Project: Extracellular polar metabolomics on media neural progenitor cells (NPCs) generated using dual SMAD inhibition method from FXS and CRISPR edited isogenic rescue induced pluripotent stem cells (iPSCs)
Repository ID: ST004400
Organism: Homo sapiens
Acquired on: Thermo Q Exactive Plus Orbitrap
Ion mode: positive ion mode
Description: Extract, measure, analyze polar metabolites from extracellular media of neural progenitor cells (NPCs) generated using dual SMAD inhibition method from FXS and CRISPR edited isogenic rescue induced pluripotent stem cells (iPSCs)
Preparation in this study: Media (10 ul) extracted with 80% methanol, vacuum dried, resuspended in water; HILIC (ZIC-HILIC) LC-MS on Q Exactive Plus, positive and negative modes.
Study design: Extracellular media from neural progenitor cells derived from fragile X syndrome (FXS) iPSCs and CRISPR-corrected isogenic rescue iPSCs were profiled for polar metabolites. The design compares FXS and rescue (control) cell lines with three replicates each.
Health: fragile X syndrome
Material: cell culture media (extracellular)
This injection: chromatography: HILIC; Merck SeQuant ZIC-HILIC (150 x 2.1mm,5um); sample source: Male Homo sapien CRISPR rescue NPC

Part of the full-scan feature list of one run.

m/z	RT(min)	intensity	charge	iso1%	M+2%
335.944	10.18	4.8e4	-	-	-
113.090	10.18	4.6e4	-	-	-
87.044	10.18	3.8e4	-	-	-
163.098	10.20	3.7e5	-	-	-
375.937	10.20	8.5e4	-	-	-
278.994	10.20	8.2e4	-	-	-
149.082	10.20	7.6e4	-	-	-
270.108	10.20	5.3e4	-	-	-
114.105	10.20	3.9e4	-	-	-
91.055	10.23	1.1e5	-	-	-
449.076	10.23	7.0e4	-	-	-
136.097	10.23	7.0e4	-	-	-
202.921	10.23	6.8e4	-	-	-
166.046	10.23	4.9e4	-	-	-
208.133	10.23	4.6e4	-	-	-
123.078	10.23	4.4e4	-	-	-
427.094	10.25	2.8e5	-	-	-
123.068	10.25	2.4e5	-	-	-
126.037	10.25	7.5e4	-	-	-
101.060	10.25	5.5e4	-	-	-
148.108	10.25	5.3e4	-	-	-
82.048	10.25	4.7e4	-	-	-
265.100	10.27	2.9e5	-	-	-
170.096	10.27	8.0e4	-	-	-
148.087	10.27	6.1e4	-	-	-
184.073	10.27	4.2e4	-	-	-
150.077	10.30	1.4e5	-	-	-
197.092	10.30	6.0e4	-	-	-
127.106	10.30	5.5e4	-	-	-
207.017	10.30	4.1e4	-	-	-
464.128	10.32	1.3e5	-	-	-
263.096	10.32	1.1e5	-	-	-
138.066	10.32	9.9e4	-	-	-
382.190	10.32	6.9e4	-	-	-
265.135	10.32	6.1e4	-	-	-
247.101	10.32	6.1e4	-	-	-
179.081	10.32	6.0e4	-	-	-
128.090	10.32	5.1e4	-	-	-
196.144	10.32	5.0e4	-	-	-
168.138	10.32	4.0e4	-	-	-
295.093	10.34	2.3e5	-	-	-
137.107	10.34	5.8e4	-	-	-
280.983	10.34	5.5e4	-	-	-
195.133	10.34	5.3e4	-	-	-
487.204	10.34	5.1e4	-	-	-
83.050	10.34	5.0e4	-	-	-
198.079	10.37	9.1e4	-	-	-
140.107	10.37	6.3e4	-	-	-
174.160	10.37	5.3e4	-	-	-
103.087	10.37	4.7e4	-	-	-
145.170	10.37	4.6e4	-	-	-
71.069	10.37	4.6e4	-	-	-
222.116	10.39	5.8e4	-	-	-
152.082	10.39	4.7e4	-	-	-
225.144	10.39	4.4e4	-	-	-
175.144	10.42	2.2e5	-	-	-
130.106	10.42	6.3e4	-	-	-
212.118	10.42	5.5e4	-	-	-
153.121	10.44	5.2e4	-	-	-
365.105	10.46	1.7e5	-	-	-
261.087	10.46	1.5e5	-	-	-
118.091	10.46	1.1e5	-	-	-
182.081	10.46	7.3e4	-	-	-
210.112	10.46	5.9e4	-	-	-
215.157	10.46	5.7e4	-	-	-
240.109	10.46	5.6e4	-	-	-
255.154	10.46	4.6e4	-	-	-
237.163	10.46	4.3e4	-	-	-
91.055	10.49	1.1e5	-	-	-
167.093	10.49	7.0e4	-	-	-
417.376	10.49	4.3e4	-	-	-
225.123	10.49	3.8e4	-	-	-
89.073	10.51	7.3e4	-	-	-
311.944	10.51	6.7e4	-	-	-
189.113	10.51	4.0e4	-	-	-
202.155	10.51	3.6e4	-	-	-
150.077	10.54	1.6e5	-	-	-
188.176	10.54	1.2e5	-	-	-
118.082	10.54	1.0e5	-	-	-
188.139	10.54	5.2e4	-	-	-
249.134	10.54	4.2e4	-	-	-
118.092	10.54	3.8e4	-	-	-
180.044	10.56	6.9e4	-	-	-
134.117	10.58	1.3e5	-	-	-
117.139	10.58	4.8e4	-	-	-
221.016	10.58	4.5e4	-	-	-
116.090	10.58	4.2e4	-	-	-
128.107	10.58	3.6e4	-	-	-
277.061	10.61	1.7e5	-	-	-
312.212	10.61	7.1e4	-	-	-
257.005	10.61	7.0e4	-	-	-
148.087	10.61	5.7e4	-	-	-
210.133	10.61	3.9e4	-	-	-
150.091	10.61	3.9e4	-	-	-
191.081	10.63	1.0e5	-	-	-
298.197	10.63	8.3e4	-	-	-
192.138	10.63	6.4e4	-	-	-
239.160	10.63	5.3e4	-	-	-
155.982	10.63	5.1e4	-	-	-
206.129	10.63	5.1e4	-	-	-
202.107	10.63	4.7e4	-	-	-
278.987	10.63	3.5e4	-	-	-
162.112	10.66	4.4e5	-	-	-
158.129	10.66	3.1e5	-	-	-
122.006	10.66	7.8e4	-	-	-
142.050	10.66	5.7e4	-	-	-
127.106	10.66	5.2e4	-	-	-
118.082	10.68	9.6e4	-	-	-
228.134	10.68	4.9e4	-	-	-
214.126	10.68	4.3e4	-	-	-
178.072	10.68	3.3e4	-	-	-
300.977	10.68	3.2e4	-	-	-
150.102	10.70	6.7e4	-	-	-
236.139	10.70	5.6e4	-	-	-
147.149	10.70	5.3e4	-	-	-
133.101	10.70	4.7e4	-	-	-
184.144	10.70	4.4e4	-	-	-
127.050	10.70	3.6e4	-	-	-
105.106	10.73	7.7e4	-	-	-
209.092	10.73	5.7e4	-	-	-
206.102	10.73	4.4e4	-	-	-
196.144	10.75	5.6e4	-	-	-
112.039	10.75	5.0e4	-	-	-
192.102	10.75	4.7e4	-	-	-
172.112	10.75	4.4e4	-	-	-
225.123	10.75	4.2e4	-	-	-
244.023	10.78	9.1e4	-	-	-
613.158	10.78	6.7e4	-	-	-
221.008	10.78	4.9e4	-	-	-
122.077	10.78	3.5e4	-	-	-
87.044	10.78	3.3e4	-	-	-
297.897	10.80	6.5e4	-	-	-
186.076	10.80	4.8e4	-	-	-
183.965	10.80	4.7e4	-	-	-
116.126	10.80	4.6e4	-	-	-
270.109	10.80	4.4e4	-	-	-
358.233	10.80	4.0e4	-	-	-
272.185	10.80	3.9e4	-	-	-
178.105	10.82	5.2e4	-	-	-
212.118	10.82	5.0e4	-	-	-
160.116	10.82	4.4e4	-	-	-
178.097	10.82	3.9e4	-	-	-
198.112	10.82	3.1e4	-	-	-
284.197	10.85	2.2e5	1	20	-
194.085	10.85	2.2e5	1	17	-
214.099	10.85	9.5e4	-	-	-
212.105	10.85	7.7e4	-	-	-
140.070	10.85	7.7e4	-	-	-
220.133	10.85	7.7e4	-	-	-
213.094	10.85	7.3e4	-	-	-
285.963	10.85	6.4e4	-	-	-
204.087	10.85	6.2e4	-	-	-
188.092	10.85	5.7e4	-	-	-
248.113	10.85	4.3e4	-	-	-
257.113	10.85	4.3e4	-	-	-
234.185	10.85	4.3e4	-	-	-
116.090	10.85	3.9e4	-	-	-
75.094	10.85	3.9e4	-	-	-
260.001	10.87	1.1e5	-	-	-
292.942	10.87	8.9e4	-	-	-
276.964	10.87	6.0e4	-	-	-
212.104	10.87	6.0e4	-	-	-
296.045	10.87	4.6e4	-	-	-
269.211	10.87	4.0e4	-	-	-
398.265	10.87	3.2e4	-	-	-
236.985	10.87	3.1e4	-	-	-
195.106	10.90	2.2e5	-	-	-
215.102	10.90	4.8e4	-	-	-
383.217	10.90	4.6e4	-	-	-
124.112	10.90	4.0e4	-	-	-
401.869	10.90	3.3e4	-	-	-
222.116	10.92	1.7e5	-	-	-
212.084	10.92	8.8e4	-	-	-
166.014	10.92	6.6e4	-	-	-
212.086	10.92	6.4e4	-	-	-
310.114	10.92	5.5e4	-	-	-
215.094	10.92	4.3e4	-	-	-
240.142	10.92	4.1e4	-	-	-
83.086	10.92	3.3e4	-	-	-
142.938	10.94	2.3e5	-	-	-
118.082	10.94	1.0e5	-	-	-
220.916	10.94	8.6e4	-	-	-
313.176	10.94	4.6e4	-	-	-
200.092	10.94	4.5e4	-	-	-
172.169	10.94	3.7e4	-	-	-
365.206	10.94	3.6e4	-	-	-
178.086	10.94	3.2e4	-	-	-
202.997	10.97	1.6e5	-	-	-
218.974	10.97	1.5e5	-	-	-
133.079	10.97	5.0e4	-	-	-
74.099	10.97	4.8e4	-	-	-
157.061	10.97	3.8e4	-	-	-
281.920	10.97	3.7e4	-	-	-
134.071	10.97	3.5e4	-	-	-
262.888	10.99	1.2e5	-	-	-
240.956	10.99	8.0e4	-	-	-
177.095	10.99	3.8e4	-	-	-
224.979	11.02	8.7e4	-	-	-
140.069	11.02	5.7e4	-	-	-
122.077	11.02	5.0e4	-	-	-
182.023	11.02	4.5e4	-	-	-
266.109	11.02	3.9e4	-	-	-
171.138	11.02	3.2e4	-	-	-
200.058	11.02	3.1e4	-	-	-
164.920	11.04	1.4e5	-	-	-
316.189	11.04	5.5e4	-	-	-
145.051	11.04	4.9e4	-	-	-
164.128	11.06	1.7e5	-	-	-
251.096	11.06	1.3e5	-	-	-
166.105	11.06	4.5e4	-	-	-
71.069	11.06	4.5e4	-	-	-
225.144	11.06	3.9e4	-	-	-
188.129	11.06	3.5e4	-	-	-
150.091	11.09	4.6e4	-	-	-
90.080	11.11	4.1e4	-	-	-
95.086	11.11	3.6e4	-	-	-
88.073	11.14	1.2e5	-	-	-
118.082	11.14	1.1e5	-	-	-
105.099	11.14	1.0e5	-	-	-
417.376	11.14	5.9e4	-	-	-
207.017	11.14	4.7e4	-	-	-
201.160	11.14	4.4e4	-	-	-
168.138	11.14	4.3e4	-	-	-
107.107	11.14	3.6e4	-	-	-
140.959	11.16	4.4e4	-	-	-
206.067	11.16	4.0e4	-	-	-
164.070	11.16	3.3e4	-	-	-
250.093	11.18	3.0e5	-	-	-
142.134	11.18	6.9e4	-	-	-
176.139	11.18	6.3e4	-	-	-
204.179	11.18	6.1e4	-	-	-
304.186	11.18	5.7e4	-	-	-
130.106	11.18	4.2e4	-	-	-
269.211	11.18	4.1e4	-	-	-
161.071	11.18	3.9e4	-	-	-
143.048	11.18	3.8e4	-	-	-
140.021	11.21	4.8e4	-	-	-
152.082	11.21	4.4e4	-	-	-
236.139	11.21	4.1e4	-	-	-
128.953	11.23	2.9e5	-	-	-
174.102	11.23	6.6e4	-	-	-
172.133	11.23	4.5e4	-	-	-
156.102	11.23	4.4e4	-	-	-
179.990	11.23	4.0e4	-	-	-
144.927	11.23	3.4e4	-	-	-
118.082	11.26	9.4e4	-	-	-
159.092	11.26	7.8e4	-	-	-
248.196	11.26	6.5e4	-	-	-
208.108	11.26	5.8e4	-	-	-
197.008	11.26	5.6e4	-	-	-
115.050	11.26	4.3e4	-	-	-
173.201	11.26	4.1e4	-	-	-
200.139	11.26	4.1e4	-	-	-
259.950	11.28	5.9e4	-	-	-
127.106	11.28	4.9e4	-	-	-
195.133	11.28	4.6e4	-	-	-
178.072	11.28	4.5e4	-	-	-
202.107	11.28	4.5e4	-	-	-
149.107	11.28	4.4e4	-	-	-
189.160	11.30	3.9e5	-	-	-
208.133	11.30	5.3e4	-	-	-
128.107	11.30	4.9e4	-	-	-
105.107	11.30	4.7e4	-	-	-
225.144	11.30	4.5e4	-	-	-
133.101	11.30	4.4e4	-	-	-
249.101	11.30	3.9e4	-	-	-
186.076	11.30	3.8e4	-	-	-
105.113	11.30	3.7e4	-	-	-
240.142	11.30	3.7e4	-	-	-
131.085	11.33	3.4e5	-	-	-
142.948	11.33	4.6e4	-	-	-
213.171	11.33	3.9e4	-	-	-
300.976	11.33	3.8e4	-	-	-
165.067	11.35	5.3e4	-	-	-
225.123	11.35	3.4e4	-	-	-
74.099	11.38	5.7e4	-	-	-
168.149	11.38	5.3e4	-	-	-
97.040	11.38	4.7e4	-	-	-
147.068	11.38	3.6e4	-	-	-
144.138	11.40	9.4e4	-	-	-
487.890	11.40	4.1e4	-	-	-
172.133	11.40	4.0e4	-	-	-
257.113	11.40	3.1e4	-	-	-
123.059	11.43	8.8e4	-	-	-
126.066	11.43	5.1e4	-	-	-
212.105	11.43	3.8e4	-	-	-
152.057	11.45	6.1e4	-	-	-
168.102	11.45	3.7e4	-	-	-
133.097	11.47	3.5e5	-	-	-
122.096	11.47	5.3e4	-	-	-
383.217	11.47	4.7e4	-	-	-
157.108	11.47	4.5e4	-	-	-
237.163	11.47	4.5e4	-	-	-
136.950	11.47	4.2e4	-	-	-
143.048	11.47	3.9e4	-	-	-
278.995	11.50	5.9e4	-	-	-
74.099	11.50	5.1e4	-	-	-
218.936	11.50	4.7e4	-	-	-
156.102	11.50	4.7e4	-	-	-
184.097	11.50	4.2e4	-	-	-
105.066	11.50	3.5e4	-	-	-
378.900	11.50	3.3e4	-	-	-
208.165	11.52	5.0e4	-	-	-
133.079	11.52	4.7e4	-	-	-
101.060	11.52	4.6e4	-	-	-
171.959	11.55	3.7e4	-	-	-
91.095	11.57	5.1e4	-	-	-
148.144	11.57	4.2e4	-	-	-
206.067	11.57	4.0e4	-	-	-
108.081	11.57	3.8e4	-	-	-
112.039	11.57	3.8e4	-	-	-
124.112	11.57	2.9e4	-	-	-
150.077	11.59	1.3e5	-	-	-
118.082	11.59	9.3e4	-	-	-
71.061	11.59	5.6e4	-	-	-
326.228	11.59	4.7e4	-	-	-
147.149	11.59	4.3e4	-	-	-
87.044	11.59	4.3e4	-	-	-
192.171	11.59	2.9e4	-	-	-
278.903	11.62	6.7e4	-	-	-
270.109	11.62	4.8e4	-	-	-
105.115	11.62	3.6e4	-	-	-
311.944	11.64	9.9e4	-	-	-
375.937	11.64	9.4e4	-	-	-
100.051	11.64	5.2e4	-	-	-
335.944	11.64	5.2e4	-	-	-
75.094	11.64	3.7e4	-	-	-
160.116	11.64	3.0e4	-	-	-
161.071	11.67	4.2e4	-	-	-
365.206	11.67	4.1e4	-	-	-
122.060	11.67	3.4e4	-	-	-
189.134	11.71	1.6e5	-	-	-
202.921	11.71	4.1e4	-	-	-
132.113	11.71	3.9e4	-	-	-
351.937	11.74	7.3e4	-	-	-
177.095	11.74	3.8e4	-	-	-
172.169	11.74	3.7e4	-	-	-
130.134	11.74	3.4e4	-	-	-
196.116	11.76	4.8e4	-	-	-
133.101	11.76	3.9e4	-	-	-
179.139	11.76	3.8e4	-	-	-
178.072	11.76	3.4e4	-	-	-
140.070	11.79	6.9e4	-	-	-
201.160	11.79	3.8e4	-	-	-
191.139	11.81	4.4e4	-	-	-
228.134	11.81	3.3e4	-	-	-
234.185	11.81	3.3e4	-	-	-
213.094	11.81	3.2e4	-	-	-
168.138	11.83	5.0e4	-	-	-
175.090	11.83	3.3e4	-	-	-
161.128	11.86	1.1e5	-	-	-
105.099	11.86	1.1e5	-	-	-
122.006	11.86	8.0e4	-	-	-
487.890	11.86	4.4e4	-	-	-
240.142	11.86	3.1e4	-	-	-
118.082	11.88	1.0e5	-	-	-
208.133	11.88	4.6e4	-	-	-
278.247	11.88	4.1e4	-	-	-
126.128	11.88	3.8e4	-	-	-
107.107	11.88	3.5e4	-	-	-
279.101	11.88	3.2e4	-	-	-
218.984	11.91	3.6e4	-	-	-
155.982	11.93	4.5e4	-	-	-
220.925	11.96	6.4e4	-	-	-
163.098	11.96	3.2e4	-	-	-
74.099	11.98	5.3e4	-	-	-
140.021	11.98	4.2e4	-	-	-
253.147	11.98	3.6e4	-	-	-
249.101	11.98	3.3e4	-	-	-
208.165	12.00	5.1e4	-	-	-
147.068	12.00	3.5e4	-	-	-
89.060	12.03	4.9e4	-	-	-
195.133	12.03	4.8e4	-	-	-
313.175	12.03	4.6e4	-	-	-
134.071	12.03	3.5e4	-	-	-
75.058	12.05	3.7e4	-	-	-
144.927	12.05	3.3e4	-	-	-
137.984	12.08	8.1e4	-	-	-
142.948	12.08	4.5e4	-	-	-
133.079	12.08	4.4e4	-	-	-
173.201	12.08	4.0e4	-	-	-
96.958	12.10	5.6e4	-	-	-
117.066	12.10	4.0e4	-	-	-
334.960	12.10	3.7e4	-	-	-
200.139	12.10	3.4e4	-	-	-
374.903	12.12	4.5e4	-	-	-
83.086	12.12	4.4e4	-	-	-
182.023	12.12	4.4e4	-	-	-
475.956	12.12	3.9e4	-	-	-
75.094	12.12	3.7e4	-	-	-
233.967	12.12	3.3e4	-	-	-
213.094	12.12	2.8e4	-	-	-
360.150	12.15	7.1e4	-	-	-
172.112	12.15	5.4e4	-	-	-
97.029	12.15	5.4e4	-	-	-
127.106	12.15	4.6e4	-	-	-
180.113	12.15	4.2e4	-	-	-
150.027	12.15	4.2e4	-	-	-
178.035	12.15	3.9e4	-	-	-
487.890	12.15	3.8e4	-	-	-
